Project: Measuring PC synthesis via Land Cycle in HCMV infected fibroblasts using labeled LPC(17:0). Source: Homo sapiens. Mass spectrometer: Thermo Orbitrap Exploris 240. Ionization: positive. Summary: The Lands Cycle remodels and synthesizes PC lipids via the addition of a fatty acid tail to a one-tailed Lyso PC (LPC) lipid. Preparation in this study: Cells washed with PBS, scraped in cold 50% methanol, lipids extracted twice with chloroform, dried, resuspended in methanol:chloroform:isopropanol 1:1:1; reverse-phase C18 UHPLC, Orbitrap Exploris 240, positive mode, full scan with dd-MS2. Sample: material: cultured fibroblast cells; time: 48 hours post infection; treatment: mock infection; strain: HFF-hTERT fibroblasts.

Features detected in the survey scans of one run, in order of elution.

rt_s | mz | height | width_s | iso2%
265 | 636.222 | 5.7e4 | 16 | -
266 | 316.178 | 1.5e5 | 14 | -
267 | 346.331 | 1.1e5 | 17 | -
267 | 468.389 | 5.8e4 | 19 | -
267 | 528.308 | 3.4e5 | 16 | -
268 | 570.355 | 1.6e5 | 17 | -
268 | 550.290 | 1.6e5 | 18 | -
268 | 387.289 | 1.3e5 | 17 | -
268 | 273.091 | 1.2e5 | 16 | -
268 | 454.293 | 1.0e5 | 20 | -
269 | 896.462 | 1.8e5 | 7 | 15
269 | 572.272 | 8.3e4 | 18 | -
270 | 476.275 | 7.3e4 | 23 | -
270 | 330.337 | 5.6e4 | 15 | -
270 | 696.444 | 5.3e4 | 16 | -
271 | 285.242 | 1.8e5 | 12 | -
271 | 557.307 | 5.9e4 | 13 | -
271 | 518.322 | 1.6e5 | 15 | -
272 | 594.376 | 2.6e5 | 14 | -
272 | 325.235 | 2.3e5 | 13 | -
272 | 581.364 | 5.3e4 | 11 | -
273 | 497.343 | 6.1e5 | 17 | -
273 | 504.308 | 5.0e5 | 14 | -
274 | 548.272 | 2.0e5 | 12 | -
274 | 578.285 | 8.9e4 | 12 | 25
274 | 340.293 | 8.2e4 | 12 | -
274 | 519.325 | 5.1e4 | 12 | -
275 | 556.303 | 1.7e5 | 12 | -
275 | 580.361 | 1.7e5 | 14 | -
275 | 336.326 | 1.5e5 | 12 | -
275 | 415.284 | 5.6e4 | 16 | -
275 | 482.288 | 5.4e4 | 10 | -
275 | 424.363 | 4.9e4 | 12 | -
276 | 546.355 | 6.0e5 | 14 | 6
276 | 213.037 | 5.1e5 | 12 | -
276 | 648.423 | 4.3e5 | 24 | 9
276 | 358.368 | 1.9e5 | 14 | -
276 | 598.350 | 1.4e5 | 12 | -
276 | 226.045 | 1.2e5 | 11 | -
276 | 614.483 | 6.9e4 | 30 | -
276 | 239.053 | 6.1e4 | 11 | -
276 | 326.238 | 5.0e4 | 12 | -
276 | 524.334 | 5.7e5 | 12 | 6
276 | 524.362 | 1.2e5 | 17 | -
276 | 426.358 | 8.3e4 | 11 | -
276 | 624.320 | 6.5e4 | 12 | -
277 | 363.289 | 1.7e5 | 12 | -
277 | 438.379 | 1.2e5 | 26 | -
277 | 291.081 | 9.5e4 | 12 | -
277 | 600.267 | 5.1e4 | 15 | -
278 | 339.289 | 2.7e5 | 13 | -
278 | 606.376 | 1.1e5 | 14 | -
278 | 526.431 | 8.7e4 | 41 | -
278 | 251.047 | 8.1e4 | 12 | -
278 | 377.326 | 6.9e4 | 12 | -
278 | 319.284 | 6.5e4 | 7 | -
279 | 608.392 | 4.4e5 | 13 | -
279 | 271.095 | 3.3e5 | 12 | -
279 | 341.305 | 1.1e5 | 14 | -
280 | 583.324 | 2.6e5 | 12 | -
280 | 623.316 | 2.1e5 | 12 | -
280 | 225.037 | 1.6e5 | 12 | -
280 | 253.068 | 8.7e4 | 13 | -
280 | 240.060 | 7.3e4 | 9 | -
280 | 660.489 | 6.5e4 | 17 | -
280 | 212.029 | 5.8e4 | 8 | -
280 | 295.224 | 5.6e4 | 12 | -
281 | 622.407 | 3.0e5 | 15 | -
281 | 601.334 | 1.1e5 | 10 | -
281 | 645.298 | 8.1e4 | 12 | -
281 | 482.405 | 7.4e4 | 53 | -
281 | 214.040 | 5.2e4 | 13 | -
281 | 573.440 | 5.2e4 | 19 | -
281 | 652.418 | 4.9e4 | 31 | -
281 | 620.392 | 2.9e5 | 12 | -
281 | 303.232 | 1.5e5 | 10 | -
281 | 352.321 | 1.3e5 | 9 | -
281 | 630.478 | 8.6e4 | 7 | -
281 | 389.305 | 8.1e4 | 11 | -
281 | 359.371 | 5.3e4 | 12 | -
281 | 502.353 | 5.1e4 | 16 | -
281 | 440.358 | 5.0e4 | 10 | -
282 | 574.350 | 3.0e5 | 12 | -
282 | 532.303 | 2.3e5 | 10 | -
282 | 394.353 | 5.7e4 | 25 | -
282 | 531.327 | 4.9e4 | 9 | -
282 | 555.288 | 4.9e4 | 9 | -
283 | 367.284 | 1.9e5 | 10 | -
284 | 355.070 | 1.1e5 | 17 | -
284 | 552.306 | 8.8e4 | 12 | -
285 | 508.303 | 3.2e5 | 10 | -
285 | 530.324 | 1.8e5 | 11 | -
285 | 638.402 | 8.2e4 | 18 | -
285 | 533.307 | 6.3e4 | 10 | -
285 | 530.285 | 2.3e5 | 11 | -
285 | 552.267 | 1.4e5 | 9 | -
285 | 372.290 | 9.1e4 | 10 | -
285 | 288.922 | 8.7e4 | 115 | -
285 | 572.371 | 8.7e4 | 10 | -
285 | 368.287 | 7.0e4 | 7 | -
286 | 574.288 | 6.3e4 | 12 | -
287 | 634.407 | 3.6e5 | 14 | -
287 | 636.423 | 3.0e5 | 14 | 10
287 | 548.371 | 1.2e5 | 16 | -
287 | 285.221 | 1.1e5 | 12 | -
287 | 702.399 | 6.0e4 | 20 | -
288 | 258.270 | 8.1e4 | 15 | -
288 | 430.389 | 7.9e4 | 9 | -
288 | 263.237 | 6.8e4 | 16 | -
289 | 280.263 | 1.6e5 | 10 | -
290 | 355.282 | 1.5e5 | 8 | -
290 | 654.434 | 1.1e5 | 11 | -
290 | 506.324 | 7.6e4 | 8 | -
290 | 558.319 | 7.1e4 | 9 | -
291 | 646.408 | 6.7e4 | 14 | -
291 | 299.258 | 6.4e4 | 12 | -
291 | 339.251 | 5.7e4 | 11 | -
292 | 661.491 | 8.0e4 | 13 | -
292 | 278.211 | 6.4e4 | 9 | -
293 | 515.387 | 3.6e5 | 10 | -
293 | 662.439 | 3.4e5 | 16 | 8
293 | 698.460 | 3.0e5 | 8 | -
293 | 344.316 | 1.3e5 | 11 | -
293 | 510.355 | 1.3e5 | 12 | -
293 | 666.434 | 8.0e4 | 13 | -
293 | 438.298 | 7.2e4 | 12 | -
293 | 678.433 | 5.8e4 | 16 | -
293 | 716.551 | 4.9e4 | 7 | -
295 | 660.423 | 1.5e5 | 12 | -
295 | 237.221 | 8.9e4 | 20 | -
295 | 268.263 | 7.7e4 | 8 | -
295 | 390.313 | 6.8e4 | 6 | -
295 | 283.263 | 1.3e5 | 11 | -
295 | 219.211 | 7.3e4 | 8 | -
295 | 672.525 | 6.9e4 | 7 | -
296 | 628.499 | 7.3e4 | 17 | -
298 | 259.242 | 3.0e5 | 10 | -
298 | 724.475 | 2.7e5 | 9 | -
298 | 427.303 | 1.2e5 | 8 | -
298 | 381.297 | 9.7e4 | 10 | -
298 | 271.206 | 7.5e4 | 12 | -
298 | 672.421 | 6.3e4 | 12 | -
298 | 513.353 | 5.6e4 | 9 | -
299 | 305.247 | 3.7e5 | 12 | -
299 | 258.270 | 1.8e5 | 8 | -
299 | 287.237 | 1.2e5 | 12 | -
299 | 482.360 | 7.4e4 | 9 | -
299 | 464.313 | 6.5e4 | 9 | -
299 | 406.368 | 5.0e4 | 7 | -
300 | 428.373 | 1.1e5 | 8 | -
300 | 606.413 | 8.4e4 | 11 | -
300 | 387.311 | 5.4e4 | 8 | -
300 | 701.522 | 5.0e4 | 7 | -
301 | 511.519 | 3.4e5 | 7 | -
301 | 532.340 | 3.2e5 | 7 | -
301 | 674.462 | 1.6e5 | 7 | -
301 | 391.321 | 1.3e5 | 7 | -
301 | 576.303 | 1.2e5 | 7 | -
301 | 540.447 | 1.0e5 | 8 | -
301 | 584.473 | 9.3e4 | 9 | -
301 | 306.251 | 8.9e4 | 11 | -
301 | 698.436 | 7.7e4 | 9 | -
301 | 664.418 | 7.2e4 | 9 | -
301 | 692.449 | 6.3e4 | 25 | -
301 | 427.173 | 6.1e4 | 20 | -
302 | 475.297 | 1.2e5 | 14 | -
302 | 480.345 | 8.4e4 | 14 | -
302 | 341.268 | 6.3e4 | 16 | -
302 | 536.371 | 6.1e4 | 12 | -
303 | 738.425 | 3.9e5 | 5 | -
303 | 554.321 | 1.9e5 | 7 | -
303 | 659.287 | 1.6e5 | 5 | -
303 | 508.376 | 1.3e5 | 11 | -
303 | 500.394 | 1.3e5 | 23 | -
303 | 574.386 | 1.2e5 | 10 | -
303 | 724.409 | 9.1e4 | 4 | -
303 | 570.457 | 8.2e4 | 45 | -
303 | 497.279 | 5.4e4 | 16 | -
303 | 760.583 | 4.9e4 | 8 | -
304 | 374.363 | 2.7e5 | 12 | -
304 | 674.438 | 1.6e5 | 11 | -
304 | 694.465 | 1.2e5 | 12 | -
304 | 326.305 | 1.1e5 | 7 | -
304 | 420.345 | 6.2e4 | 22 | -
304 | 696.378 | 5.2e4 | 4 | -
304 | 399.308 | 5.2e4 | 5 | -
304 | 376.318 | 1.1e5 | 5 | -
304 | 580.361 | 6.5e4 | 6 | -
304 | 273.221 | 6.3e4 | 15 | -
305 | 482.324 | 3.7e5 | 8 | -
305 | 622.407 | 2.6e5 | 10 | -
305 | 354.337 | 1.6e5 | 7 | -
305 | 336.326 | 1.4e5 | 8 | -
305 | 551.371 | 1.2e5 | 12 | -
305 | 381.261 | 5.7e4 | 6 | -
305 | 509.379 | 5.6e4 | 6 | -
305 | 540.554 | 5.2e4 | 12 | -
306 | 614.535 | 6.9e5 | 12 | 10
306 | 508.340 | 1.3e5 | 5 | -
306 | 726.491 | 1.0e5 | 7 | -
